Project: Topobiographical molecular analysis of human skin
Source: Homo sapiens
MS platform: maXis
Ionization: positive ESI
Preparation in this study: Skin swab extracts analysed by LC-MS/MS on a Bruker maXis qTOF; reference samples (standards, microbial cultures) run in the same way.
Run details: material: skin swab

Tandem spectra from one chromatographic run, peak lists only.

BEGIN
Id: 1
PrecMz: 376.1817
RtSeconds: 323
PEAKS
(105.033 302); (136.114 33); (149.060 999)
(150.061 104); (177.167 33); (215.013 28)
(242.218 35); (255.239 32); (273.066 29)
(304.249 29); (315.124 29); (337.104 58)
(357.204 36); (373.341 28)
END

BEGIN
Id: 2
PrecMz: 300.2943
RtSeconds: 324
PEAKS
(95.088 571); (103.074 500); (125.097 523)
(129.071 500); (141.088 571); (160.081 476)
(193.154 476); (227.063 761); (240.239 999)
(241.133 523); (241.239 642); (262.220 476)
(265.225 547); (283.158 476)
END

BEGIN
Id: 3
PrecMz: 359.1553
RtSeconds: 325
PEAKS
(105.034 537); (106.038 116); (125.104 73)
(137.092 70); (149.060 999); (150.063 349)
(151.080 75); (163.075 654); (164.076 180)
(172.103 87); (191.104 84); (301.070 125)
(321.244 73); (357.253 75)
END

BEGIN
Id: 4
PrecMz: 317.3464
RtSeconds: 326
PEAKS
(105.034 200); (106.038 30); (142.164 24)
(149.060 999); (150.063 153); (165.164 35)
(179.139 24); (190.165 34); (240.112 23)
(263.237 29); (264.236 26); (279.229 43)
(281.235 33); (299.252 31)
END

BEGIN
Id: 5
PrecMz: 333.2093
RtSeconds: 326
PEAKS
(93.069 25); (105.033 209); (106.038 38)
(149.060 999); (150.063 205); (263.236 23)
(281.249 25); (299.260 26); (331.187 24)
END

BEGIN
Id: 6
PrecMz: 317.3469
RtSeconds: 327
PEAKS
(105.034 282); (106.038 58); (107.087 55)
(121.102 65); (149.060 999); (150.064 157)
(151.065 69); (153.124 54); (165.126 100)
(175.151 70); (193.157 55); (245.229 74)
(263.237 119); (281.246 92)
END

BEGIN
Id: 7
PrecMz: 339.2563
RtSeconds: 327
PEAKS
(207.088 20); (337.105 999); (337.198 33)
(337.233 46)
END

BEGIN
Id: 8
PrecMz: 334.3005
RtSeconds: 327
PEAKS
(97.104 36); (105.033 260); (135.124 39)
(137.132 49); (149.060 999); (150.063 344)
(161.132 37); (179.145 40); (179.181 37)
(246.167 37); (263.237 119); (281.249 87)
(299.257 54); (332.317 97)
END

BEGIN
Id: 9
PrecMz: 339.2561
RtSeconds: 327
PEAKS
(194.106 21); (213.081 25); (237.112 28)
(247.124 23); (259.173 35); (277.228 21)
(319.266 27); (337.105 999); (337.204 59)
(337.234 55)
END

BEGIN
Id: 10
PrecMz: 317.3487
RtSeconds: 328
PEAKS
(95.084 100); (105.034 234); (107.039 65)
(109.100 60); (147.111 84); (149.060 999)
(150.061 136); (151.112 108); (167.145 93)
(169.123 93); (245.224 69); (279.237 134)
(281.249 79); (299.259 160)
END

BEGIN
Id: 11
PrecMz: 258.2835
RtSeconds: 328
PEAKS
(145.121 638); (163.078 610); (166.062 971)
(167.076 666); (171.104 610); (189.110 527)
(191.090 722); (210.198 555); (216.102 610)
(240.233 583); (240.258 999); (241.216 638)
(241.275 583); (256.266 610)
END

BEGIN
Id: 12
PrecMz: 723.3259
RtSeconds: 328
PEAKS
(95.090 90); (117.063 98); (128.085 94)
(169.100 102); (235.129 94); (333.216 106)
(337.106 999); (338.110 334); (345.205 98)
(399.244 98); (645.317 161); (668.305 94)
(721.387 126); (721.425 177)
END

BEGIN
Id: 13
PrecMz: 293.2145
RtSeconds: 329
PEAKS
(101.061 552); (102.057 578); (106.073 657)
(122.071 683); (149.058 631); (151.108 972)
(153.096 657); (162.102 578); (173.109 552)
(193.137 578); (259.205 578); (270.131 657)
(275.120 578); (277.216 999)
END

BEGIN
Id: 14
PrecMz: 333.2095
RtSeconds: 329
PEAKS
(105.034 269); (106.036 90); (119.087 33)
(149.059 999); (150.064 195); (151.068 37)
(209.022 59); (223.061 67); (225.045 56)
(226.051 34); (279.228 46); (299.059 53)
(299.190 36); (331.188 44)
END

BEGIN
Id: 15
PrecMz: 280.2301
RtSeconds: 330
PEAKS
(99.041 642); (100.989 595); (111.117 618)
(119.087 856); (147.116 856); (149.135 618)
(159.116 999); (163.106 808); (173.136 808)
(196.169 618); (203.182 927); (245.196 832)
(263.196 737); (265.203 618)
END

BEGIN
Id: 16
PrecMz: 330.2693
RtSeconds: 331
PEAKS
(105.034 178); (119.083 67); (121.103 63)
(139.113 107); (147.119 56); (149.060 999)
(150.063 125); (151.112 58); (167.106 54)
(181.156 72); (217.193 56); (277.217 145)
(278.212 56); (295.229 79)
END

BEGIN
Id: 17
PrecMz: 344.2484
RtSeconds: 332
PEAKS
(105.034 406); (113.062 135); (163.075 462)
(165.088 115); (171.098 132); (193.122 999)
(194.125 280); (245.204 92); (291.194 986)
(292.197 185); (309.209 247); (323.115 92)
(341.132 102); (342.336 99)
END

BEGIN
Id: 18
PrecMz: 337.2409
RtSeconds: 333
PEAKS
(98.974 333); (125.139 282); (139.116 346)
(175.071 294); (209.119 294); (221.146 282)
(243.178 282); (265.115 282); (273.211 282)
(273.783 307); (297.171 294); (317.207 410)
(333.252 282); (335.217 999)
END

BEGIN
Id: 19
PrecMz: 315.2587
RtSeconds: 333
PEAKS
(105.034 165); (109.100 123); (125.095 99)
(127.111 177); (149.060 999); (150.062 144)
(161.130 117); (189.109 147); (245.224 177)
(261.221 201); (263.236 129); (279.230 327)
(281.244 105); (299.254 138)
END

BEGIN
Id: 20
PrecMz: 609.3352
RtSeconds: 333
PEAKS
(111.077 723); (116.060 861); (133.106 723)
(155.082 723); (185.127 723); (191.101 758)
(199.173 723); (207.795 930); (243.051 758)
(277.215 723); (316.154 930); (337.074 792)
(339.246 999); (422.184 723)
END

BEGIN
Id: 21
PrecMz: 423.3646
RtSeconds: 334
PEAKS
(147.065 55); (155.062 52); (175.153 55)
(176.973 57); (177.090 55); (265.180 83)
(279.138 52); (320.295 999); (321.299 198)
(322.303 52); (402.154 62); (407.285 72)
(421.280 79); (423.359 167)
END

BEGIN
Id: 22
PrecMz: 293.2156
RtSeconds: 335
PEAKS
(95.049 180); (140.117 153); (151.111 359)
(163.110 180); (165.126 127); (177.127 217)
(202.111 153); (205.121 222); (223.131 999)
(229.195 190); (257.190 185); (275.202 756)
(277.214 243); (291.136 169)
END

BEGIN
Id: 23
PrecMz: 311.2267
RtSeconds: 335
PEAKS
(91.056 46); (105.068 62); (109.102 41)
(119.086 49); (125.096 139); (155.103 62)
(171.104 41); (189.117 65); (247.214 84)
(258.192 41); (275.200 74); (293.211 999)
(294.216 260); (309.157 64)
END

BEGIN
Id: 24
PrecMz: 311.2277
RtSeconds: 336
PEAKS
(135.118 46); (139.110 58); (165.127 46)
(171.102 38); (229.197 49); (247.204 44)
(265.218 52); (275.198 145); (276.199 49)
(277.215 57); (293.211 999); (294.214 154)
(295.222 85); (309.133 49)
END

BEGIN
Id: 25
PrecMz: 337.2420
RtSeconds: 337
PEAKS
(113.096 241); (126.093 310); (133.070 264)
(133.090 264); (135.079 253); (147.080 264)
(171.125 321); (190.058 253); (191.107 471)
(226.039 264); (264.119 264); (299.165 264)
(325.147 677); (335.218 999)
END

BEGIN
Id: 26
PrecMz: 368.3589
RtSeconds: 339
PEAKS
(102.091 346); (105.072 295); (135.116 461)
(139.078 282); (179.143 448); (184.041 295)
(195.138 295); (244.109 487); (267.159 320)
(277.214 512); (279.225 282); (340.217 346)
(351.255 999); (352.254 423)
END

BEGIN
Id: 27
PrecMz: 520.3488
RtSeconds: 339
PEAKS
(105.036 209); (117.091 379); (124.998 338)
(163.073 250); (184.074 999); (221.115 242)
(243.141 234); (248.985 193); (274.161 201)
(285.176 201); (333.684 217); (350.209 217)
(456.733 226); (505.357 193)
END

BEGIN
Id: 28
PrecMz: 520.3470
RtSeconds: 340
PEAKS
(104.108 609); (105.035 640); (109.065 562)
(163.074 999); (184.075 889); (191.146 468)
(207.062 546); (213.114 406); (429.302 421)
(502.332 546); (503.330 624); (505.355 437)
(517.942 453); (518.305 421)
END

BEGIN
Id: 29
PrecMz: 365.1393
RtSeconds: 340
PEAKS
(105.070 63); (111.046 72); (143.069 60)
(195.035 63); (209.120 57); (217.196 63)
(319.212 60); (319.259 66); (331.274 60)
(334.258 69); (347.250 106); (363.124 60)
(363.249 66); (365.136 999)
END

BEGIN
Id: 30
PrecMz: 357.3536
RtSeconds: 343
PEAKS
(101.063 60); (163.075 432); (167.138 62)
(191.109 96); (201.128 86); (226.219 60)
(237.214 86); (263.239 65); (296.294 999)
(297.298 238); (304.249 65); (340.283 108)
(355.280 79); (355.367 115)
END

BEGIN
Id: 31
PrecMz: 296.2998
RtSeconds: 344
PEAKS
(99.079 479); (117.065 562); (133.097 479)
(165.131 500); (225.179 479); (231.212 437)
(237.217 728); (240.248 437); (257.248 895)
(261.258 500); (277.215 999); (279.232 645)
(283.152 479); (294.211 708)
END

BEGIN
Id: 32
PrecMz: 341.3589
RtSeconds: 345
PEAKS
(105.035 566); (115.090 196); (135.077 196)
(163.076 999); (216.119 227); (217.138 196)
(228.104 196); (245.216 227); (254.081 227)
(277.102 196); (296.297 793); (297.288 216)
(321.242 206); (339.110 144)
END

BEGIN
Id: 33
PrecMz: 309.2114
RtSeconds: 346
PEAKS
(125.096 68); (153.093 187); (163.076 206)
(165.092 245); (245.191 134); (246.191 79)
(255.175 77); (263.199 144); (273.182 72)
(291.195 999); (292.199 166); (293.206 89)
(307.184 77); (307.229 83)
END

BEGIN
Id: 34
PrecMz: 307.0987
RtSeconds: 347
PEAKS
(107.086 86); (125.096 75); (135.083 93)
(153.092 254); (163.075 361); (164.079 126)
(165.090 191); (171.101 158); (179.106 158)
(245.184 128); (263.200 116); (273.184 235)
(291.194 999); (292.197 158)
END

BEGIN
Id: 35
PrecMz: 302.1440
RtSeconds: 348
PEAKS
(93.075 56); (105.032 335); (113.058 54)
(135.113 67); (147.119 54); (163.008 64)
(163.077 999); (164.078 121); (167.058 54)
(187.058 56); (219.202 59); (233.191 54)
(237.220 99); (265.216 59)
END

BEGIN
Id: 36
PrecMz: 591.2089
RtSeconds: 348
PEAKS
(137.095 88); (207.054 92); (210.120 88)
(227.199 364); (245.132 103); (251.082 103)
(275.126 119); (307.094 999); (308.099 184)
(329.171 107); (371.168 96); (466.704 92)
(589.305 111); (589.361 142)
END

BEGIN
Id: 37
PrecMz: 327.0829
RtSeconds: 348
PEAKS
(91.053 618); (151.105 571); (152.064 999)
(167.143 761); (169.159 571); (215.175 690)
(240.125 618); (247.202 832); (265.145 571)
(279.228 571); (283.279 594); (285.281 785)
(304.194 594); (307.217 952)
END

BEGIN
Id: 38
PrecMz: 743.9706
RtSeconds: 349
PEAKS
(183.098 121); (227.148 154); (227.200 999)
(283.038 140); (381.248 116); (404.250 116)
(437.246 174); (556.788 116); (587.333 145)
(626.308 121); (722.462 121); (732.964 232)
(741.476 444); (741.984 526)
END

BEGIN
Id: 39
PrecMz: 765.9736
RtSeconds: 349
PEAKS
(153.125 99); (227.201 999); (228.206 230)
(419.229 107); (448.288 99); (525.287 136)
(619.396 99); (710.390 99); (755.477 115)
(763.393 111); (763.483 465); (763.991 604)
(764.447 136); (765.968 596)
END

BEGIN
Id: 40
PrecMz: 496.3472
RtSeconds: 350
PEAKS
(125.001 228); (140.095 78); (155.102 88)
(179.069 78); (184.074 221); (185.081 88)
(227.206 107); (293.221 91); (324.771 91)
(328.234 94); (375.904 221); (461.317 101)
(465.318 81); (496.342 999)
END

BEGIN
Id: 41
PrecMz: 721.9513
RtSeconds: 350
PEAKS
(133.087 143); (227.200 999); (228.206 139)
(229.081 97); (265.132 105); (293.206 135)
(462.274 105); (467.284 112); (710.960 120)
(719.470 596); (719.741 101); (719.965 414)
(720.406 155); (721.949 918)
END

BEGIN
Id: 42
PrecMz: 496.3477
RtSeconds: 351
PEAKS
(104.106 870); (125.000 484); (133.087 435)
(152.072 257); (181.086 356); (183.105 257)
(184.074 999); (213.120 277); (227.197 396)
(251.186 267); (478.336 326); (480.371 336)
(487.875 435); (493.308 415)
END

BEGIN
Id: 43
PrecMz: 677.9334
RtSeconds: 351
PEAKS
(227.200 586); (243.132 96); (318.244 100)
(337.108 293); (338.107 170); (365.136 999)
(366.138 135); (395.081 93); (437.185 143)
(584.724 93); (667.419 150); (669.386 112)
(675.441 301); (675.945 147)
END

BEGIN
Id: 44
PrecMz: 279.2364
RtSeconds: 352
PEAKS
(95.086 625); (107.085 616); (109.102 999)
(121.100 392); (123.117 877); (137.132 700)
(145.101 364); (149.131 485); (173.131 467)
(181.121 364); (209.152 784); (223.168 663)
(244.212 336); (261.221 373)
END

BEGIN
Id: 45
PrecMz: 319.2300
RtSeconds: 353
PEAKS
(99.051 428); (105.071 371); (135.114 271)
(165.134 286); (180.106 286); (185.043 314)
(203.142 371); (299.211 286); (301.214 999)
(302.211 186); (317.176 186); (317.210 599)
END

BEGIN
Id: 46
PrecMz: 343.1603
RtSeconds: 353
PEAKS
(105.033 434); (106.039 66); (127.057 45)
(129.062 45); (138.091 75); (163.075 999)
(164.078 147); (211.211 47); (257.151 50)
(296.289 82); (325.230 43); (341.209 108)
(341.240 215); (341.347 123)
END

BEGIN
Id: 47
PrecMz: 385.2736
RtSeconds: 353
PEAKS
(97.076 643); (163.053 466); (163.157 510)
(176.010 488); (183.114 999); (189.043 533)
(254.249 533); (275.081 510); (305.260 599)
(309.218 621); (316.292 488); (322.318 843)
(342.219 488); (353.269 688)
END

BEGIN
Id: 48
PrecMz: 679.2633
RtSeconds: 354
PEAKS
(105.032 84); (136.119 71); (317.178 115)
(335.190 149); (336.205 112); (337.105 999)
(338.107 248); (341.170 81); (357.051 71)
(365.134 946); (366.139 180); (381.798 78)
(676.296 105); (677.335 264)
END

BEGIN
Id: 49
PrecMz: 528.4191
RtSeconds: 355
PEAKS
(133.086 263); (155.103 81); (177.113 99)
(221.140 94); (223.167 88); (229.214 234)
(230.214 135); (273.243 120); (309.191 86)
(371.225 294); (372.232 88); (511.381 999)
(512.390 304); (513.392 122)
END

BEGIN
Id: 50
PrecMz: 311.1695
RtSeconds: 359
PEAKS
(118.079 75); (125.090 69); (135.044 999)
(136.049 86); (150.125 108); (155.149 86)
(161.096 439); (162.097 188); (187.120 66)
(263.201 163); (273.182 102); (291.191 94)
(292.228 97); (301.174 75)
END

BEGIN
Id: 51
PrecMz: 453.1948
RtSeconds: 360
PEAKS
(163.109 785); (165.096 821); (171.104 821)
(177.111 785); (220.145 856); (248.036 821)
(253.147 821); (278.217 856); (304.198 856)
(305.916 856); (377.050 785); (396.069 821)
(422.283 785); (435.289 999)
END

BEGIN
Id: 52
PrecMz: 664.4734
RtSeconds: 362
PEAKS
(118.083 173); (121.063 160); (197.009 201)
(241.109 173); (321.235 187); (365.134 999)
(366.139 805); (367.139 229); (368.148 180)
(372.297 166); (471.329 173); (647.431 784)
(648.434 208); (649.443 180)
END

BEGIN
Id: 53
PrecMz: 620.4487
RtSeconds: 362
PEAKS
(118.078 165); (119.087 172); (144.082 192)
(191.112 165); (193.121 192); (234.191 205)
(277.215 212); (321.240 225); (362.134 179)
(451.320 185); (491.276 298); (577.127 199)
(603.405 999); (604.410 490)
END

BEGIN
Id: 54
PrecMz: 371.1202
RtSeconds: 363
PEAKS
(105.034 999); (106.037 234); (163.076 889)
(164.079 210); (190.997 134); (231.038 90)
(253.014 103); (295.046 148); (309.097 110)
(310.107 127); (342.230 86); (365.170 107)
(368.134 217); (369.122 210)
END

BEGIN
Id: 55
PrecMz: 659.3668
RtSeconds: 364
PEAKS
(97.102 78); (105.036 168); (125.093 82)
(187.112 82); (275.203 78); (279.223 78)
(309.281 78); (337.279 86); (365.136 999)
(366.141 228); (371.121 82); (480.262 82)
(488.260 111); (519.097 82)
END

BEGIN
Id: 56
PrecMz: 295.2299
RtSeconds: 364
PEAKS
(99.085 114); (111.080 114); (117.069 143)
(121.103 111); (149.132 171); (151.113 166)
(159.117 114); (179.005 140); (179.141 285)
(249.219 126); (259.204 177); (277.216 999)
(278.221 223); (293.209 148)
END

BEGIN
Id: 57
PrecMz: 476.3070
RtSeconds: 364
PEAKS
(105.035 74); (105.072 74); (107.051 147)
(119.072 76); (132.099 108); (135.080 181)
(173.098 87); (191.107 999); (192.110 131)
(209.119 66); (235.134 171); (309.205 326)
(310.209 126); (323.164 181)
END

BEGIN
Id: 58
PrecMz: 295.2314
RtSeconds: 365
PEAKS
(95.048 152); (119.087 174); (135.117 320)
(137.097 254); (137.133 161); (151.113 264)
(161.132 251); (163.147 189); (167.107 220)
(173.133 205); (179.141 316); (259.205 155)
(277.215 999); (278.223 338)
END

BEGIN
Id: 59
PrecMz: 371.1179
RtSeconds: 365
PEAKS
(95.085 73); (105.034 746); (106.036 201)
(150.985 114); (163.075 999); (164.076 111)
(167.140 76); (191.108 76); (203.105 76)
(237.005 76); (313.054 76); (317.010 87)
(333.195 83); (355.276 76)
END

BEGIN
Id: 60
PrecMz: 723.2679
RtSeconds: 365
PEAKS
(105.032 26); (147.119 40); (215.133 32)
(258.818 32); (325.212 31); (364.198 31)
(365.135 29); (379.150 28); (381.109 999)
(382.115 206); (383.107 102); (437.040 27)
(721.367 34); (721.467 75)
END

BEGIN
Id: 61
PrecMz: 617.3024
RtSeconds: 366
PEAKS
(105.035 474); (108.056 457); (227.162 423)
(233.091 389); (295.194 423); (297.196 406)
(306.167 423); (364.122 457); (365.130 440)
(378.213 559); (418.211 423); (445.279 999)
(445.741 423); (615.399 423)
END

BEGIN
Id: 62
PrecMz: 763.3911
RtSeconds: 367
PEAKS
(146.980 29); (221.055 26); (321.144 29)
(365.135 122); (421.232 999); (422.235 141)
(423.237 38)
END

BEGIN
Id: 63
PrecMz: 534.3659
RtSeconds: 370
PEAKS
(157.084 73); (169.087 73); (227.200 999)
(228.201 289); (253.137 131); (311.260 82)
(315.684 94); (320.874 76); (519.350 82)
(525.844 399); (526.340 189); (528.324 158)
(531.361 110); (532.362 107)
END

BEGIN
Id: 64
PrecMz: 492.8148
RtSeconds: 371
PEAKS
(227.201 999); (228.202 230); (331.175 57)
(437.226 63); (439.347 67); (481.817 205)
(482.314 187); (482.814 94); (484.299 344)
(484.795 212); (485.309 57); (490.329 261)
(490.834 252); (491.302 92)
END

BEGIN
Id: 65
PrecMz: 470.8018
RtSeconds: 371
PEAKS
(175.093 57); (206.162 67); (227.201 999)
(228.203 181); (231.177 57); (340.731 59)
(411.169 57); (459.801 215); (460.311 215)
(462.282 274); (462.777 250); (463.281 100)
(468.315 124); (468.815 67)
END

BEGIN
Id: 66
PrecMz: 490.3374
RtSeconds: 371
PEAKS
(133.085 85); (227.200 999); (228.205 176)
(307.170 91); (331.213 113); (347.183 94)
(435.219 122); (453.358 220); (472.344 94)
(481.820 198); (482.314 295); (484.294 308)
(487.317 116); (488.307 110)
END

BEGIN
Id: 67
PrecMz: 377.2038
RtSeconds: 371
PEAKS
(91.051 59); (129.057 85); (173.141 71)
(207.082 68); (209.018 59); (253.201 68)
(255.207 59); (297.240 999); (298.241 250)
(299.244 59); (319.188 109); (341.274 62)
(348.162 59); (361.324 62)
END

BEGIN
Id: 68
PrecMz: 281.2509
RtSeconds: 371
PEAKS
(109.103 542); (119.083 390); (133.103 364)
(135.114 466); (147.115 339); (151.112 517)
(155.142 491); (163.146 584); (175.150 356)
(179.144 372); (237.218 999); (245.223 898)
(246.229 508); (263.237 863)
END

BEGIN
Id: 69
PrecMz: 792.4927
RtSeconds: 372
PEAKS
(135.082 400); (140.053 366); (163.079 433)
(175.135 366); (233.149 400); (255.233 649)
(287.126 416); (371.170 383); (591.292 999)
(635.351 383); (771.496 666); (788.532 466)
(788.974 383); (790.431 466)
END

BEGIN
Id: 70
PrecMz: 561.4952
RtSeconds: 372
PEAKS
(117.074 547); (149.135 547); (171.120 999)
(207.051 595); (227.200 761); (255.128 595)
(255.223 571); (279.182 595); (323.264 547)
(345.212 809); (445.257 761); (485.295 595)
(525.370 737); (549.890 642)
END

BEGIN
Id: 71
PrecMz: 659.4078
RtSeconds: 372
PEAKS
(117.093 46); (155.095 44); (227.201 64)
(317.205 48); (351.103 48); (365.136 198)
(366.135 80); (377.247 50); (434.770 46)
(456.317 48); (641.434 48); (643.359 46)
(657.398 58); (659.399 999)
END

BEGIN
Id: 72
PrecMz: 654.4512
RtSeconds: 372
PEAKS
(105.035 124); (109.100 74); (143.088 74)
(227.201 999); (228.202 230); (335.163 121)
(337.107 171); (337.169 86); (339.168 83)
(347.217 89); (617.397 106); (637.418 420)
(638.418 293); (639.417 136)
END

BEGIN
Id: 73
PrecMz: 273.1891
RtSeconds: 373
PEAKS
(129.070 197); (147.112 226); (151.110 187)
(157.101 300); (158.959 202); (182.109 418)
(197.133 310); (210.104 226); (212.153 202)
(217.195 276); (225.126 674); (235.206 251)
(255.174 999); (256.178 212)
END

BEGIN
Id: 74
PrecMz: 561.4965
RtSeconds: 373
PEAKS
(123.042 714); (141.067 771); (157.062 628)
(159.082 628); (183.090 628); (193.088 628)
(210.117 628); (228.206 742); (229.116 656)
(255.173 999); (333.285 685); (495.212 656)
(543.486 771); (559.316 656)
END

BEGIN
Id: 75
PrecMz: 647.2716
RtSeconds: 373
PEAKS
(210.126 73); (255.163 73); (255.230 81)
(334.152 108); (335.126 999); (336.132 186)
(337.104 563); (338.113 81); (365.135 196)
(366.136 166); (367.195 86); (610.403 78)
(645.400 71); (645.484 91)
END

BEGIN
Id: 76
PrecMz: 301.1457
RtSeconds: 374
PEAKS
(109.102 48); (123.011 48); (151.110 37)
(189.168 39); (220.777 41); (221.214 39)
(245.768 37); (246.229 41); (248.209 37)
(265.142 41); (265.211 46); (266.247 39)
(284.056 37); (301.142 999)
END

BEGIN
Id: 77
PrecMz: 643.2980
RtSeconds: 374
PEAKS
(107.083 72); (149.059 76); (255.234 62)
(289.113 59); (309.222 59); (319.152 87)
(343.219 81); (365.134 999); (366.140 225)
(367.140 83); (625.434 62); (627.460 95)
(628.461 62); (640.400 64)
END

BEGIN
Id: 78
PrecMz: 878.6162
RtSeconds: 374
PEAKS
(207.100 74); (221.143 71); (227.200 999)
(228.203 185); (319.195 63); (439.307 63)
(465.992 63); (507.270 63); (861.585 87)
(874.583 79); (875.576 66); (876.513 103)
(876.570 74); (878.604 701)
END

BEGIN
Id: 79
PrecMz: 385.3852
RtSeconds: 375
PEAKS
(97.108 21); (109.100 21); (129.041 23)
(141.961 24); (146.096 22); (198.180 20)
(227.198 21); (316.059 25); (324.326 999)
(325.329 240); (326.332 66); (347.295 29)
(364.744 22); (383.077 23)
END

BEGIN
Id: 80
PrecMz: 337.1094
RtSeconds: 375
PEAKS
(107.087 35); (108.973 40); (161.097 42)
(189.007 40); (214.873 40); (215.118 42)
(221.120 56); (257.110 40); (269.135 39)
(275.107 46); (309.136 65); (335.130 40)
(335.213 37); (337.105 999)
END

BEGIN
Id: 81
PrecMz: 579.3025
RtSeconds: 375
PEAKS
(133.085 78); (155.100 91); (177.114 81)
(211.136 85); (258.147 85); (301.140 999)
(302.146 152); (337.205 149); (338.203 88)
(342.204 81); (372.247 95); (504.319 78)
(577.290 119); (577.335 217)
END

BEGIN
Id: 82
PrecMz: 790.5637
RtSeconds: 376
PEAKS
(227.200 852); (228.206 168); (247.172 78)
(249.117 65); (253.081 67); (383.155 72)
(443.200 109); (650.281 80); (693.427 70)
(773.528 150); (774.533 78); (782.999 83)
(787.540 65); (790.554 999)
END

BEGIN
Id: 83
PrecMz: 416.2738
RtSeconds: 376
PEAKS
(133.086 53); (141.116 83); (149.132 40)
(151.099 141); (192.114 45); (257.245 57)
(261.104 37); (277.169 40); (319.285 999)
(320.284 79); (373.392 37); (378.256 40)
(381.268 40); (396.307 44)
END

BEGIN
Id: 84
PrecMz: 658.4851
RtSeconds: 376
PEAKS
(135.116 59); (221.134 115); (227.201 999)
(228.203 202); (255.227 66); (320.237 80)
(331.250 59); (381.149 63); (623.395 68)
(626.427 59); (641.448 294); (642.446 245)
(656.382 66); (656.479 59)
END

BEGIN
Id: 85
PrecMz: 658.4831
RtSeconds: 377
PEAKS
(111.048 57); (208.145 57); (227.200 999)
(228.206 223); (337.097 62); (365.132 72)
(383.205 205); (384.211 59); (595.329 60)
(641.449 148); (642.451 126); (656.438 66)
(656.496 95); (658.474 975)
END

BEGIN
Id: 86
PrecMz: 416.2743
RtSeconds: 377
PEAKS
(113.973 71); (133.088 165); (141.114 71)
(151.096 212); (152.104 129); (153.022 79)
(171.112 65); (194.888 65); (199.131 65)
(211.133 73); (310.135 76); (319.284 999)
(320.285 261); (336.315 100)
END

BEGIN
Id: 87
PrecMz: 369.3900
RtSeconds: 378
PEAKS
(109.100 67); (177.114 73); (191.008 67)
(196.128 70); (209.119 70); (247.113 73)
(324.325 999); (325.331 322); (326.330 113)
(327.200 186); (345.204 145); (346.216 96)
(355.062 81); (367.105 148)
END

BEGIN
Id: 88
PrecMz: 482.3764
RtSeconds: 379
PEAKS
(133.089 70); (134.092 55); (149.040 55)
(163.099 67); (177.112 55); (221.130 60)
(227.201 999); (228.203 337); (289.937 55)
(359.248 57); (359.290 65); (379.289 60)
(401.178 60); (465.345 420)
END

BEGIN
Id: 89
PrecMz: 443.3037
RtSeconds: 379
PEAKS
(113.060 37); (124.990 47); (177.113 103)
(195.123 238); (213.219 37); (257.075 38)
(263.174 38); (351.207 38); (363.310 442)
(364.316 166); (377.119 42); (405.306 38)
(435.794 40); (443.298 999)
END

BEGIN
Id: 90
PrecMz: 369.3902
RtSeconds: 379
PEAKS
(95.085 52); (104.122 54); (107.087 52)
(177.114 54); (244.203 61); (251.209 54)
(268.256 54); (324.326 999); (325.329 233)
(333.162 57); (345.202 120); (353.267 57)
(367.145 54); (367.205 68)
END

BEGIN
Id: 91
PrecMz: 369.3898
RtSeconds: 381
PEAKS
(111.117 81); (113.064 95); (131.084 52)
(133.086 57); (137.135 55); (159.119 50)
(183.015 57); (324.325 999); (325.133 55)
(325.329 195); (333.137 52); (336.173 64)
(345.210 57); (367.145 107)
END
